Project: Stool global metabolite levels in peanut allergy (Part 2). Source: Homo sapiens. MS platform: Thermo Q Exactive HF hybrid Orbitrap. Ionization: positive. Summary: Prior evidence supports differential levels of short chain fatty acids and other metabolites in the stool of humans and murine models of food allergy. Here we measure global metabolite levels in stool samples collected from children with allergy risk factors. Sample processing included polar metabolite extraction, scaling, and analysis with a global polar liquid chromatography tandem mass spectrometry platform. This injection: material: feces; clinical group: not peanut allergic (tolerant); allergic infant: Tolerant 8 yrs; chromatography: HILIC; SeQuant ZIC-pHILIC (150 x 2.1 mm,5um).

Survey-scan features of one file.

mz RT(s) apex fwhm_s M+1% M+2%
235.181 1149 1.3e6 16 - -
212.095 1153 1.2e7 437 - -
147.145 1156 9.0e5 22 7 -
147.113 1158 1.8e8 25 7 -
130.086 1158 2.9e7 25 4 -
84.081 1158 9.0e6 27 - -
169.095 1158 6.7e6 29 3 -
191.103 1158 5.2e6 21 - -
148.110 1158 8.6e5 22 7 -
155.127 1162 2.1e6 21 - -
132.113 1163 3.8e6 26 - -
102.092 1169 1.3e6 47 3 -
99.092 1169 1.1e6 14 - -
132.102 1183 1.1e6 234 3 2
128.071 1190 9.6e5 47 3 -
100.113 1213 7.4e6 64 5 -
175.119 1223 1.7e7 30 5 -
185.127 1225 1.3e7 28 0 -
188.176 1418 9.4e6 283 6 -
123.041 1426 1.7e6 477 5 -
139.018 1438 1.9e6 481 2 -
104.127 1496 1.4e6 387 - -
168.946 1574 1.1e6 71 - -
128.954 1577 5.5e6 110 0 -
144.928 1635 1.0e6 13 - -
84.912 1639 1.0e6 13 - -
78.956 1652 1.5e6 54 - -
160.902 1657 6.0e6 39 - -
79.991 1660 1.5e6 24 - -
94.930 1661 3.4e7 29 - -
96.928 1661 5.7e6 29 - -
176.876 1662 3.4e7 24 - -
178.874 1662 7.7e6 23 0 3
138.920 1662 3.3e6 27 0 7
276.832 1662 1.7e6 15 - -
338.832 1662 1.5e6 16 2 15
232.842 1662 1.3e6 15 - -
250.051 1668 1.8e6 47 - -
144.928 1701 8.6e5 24 - -
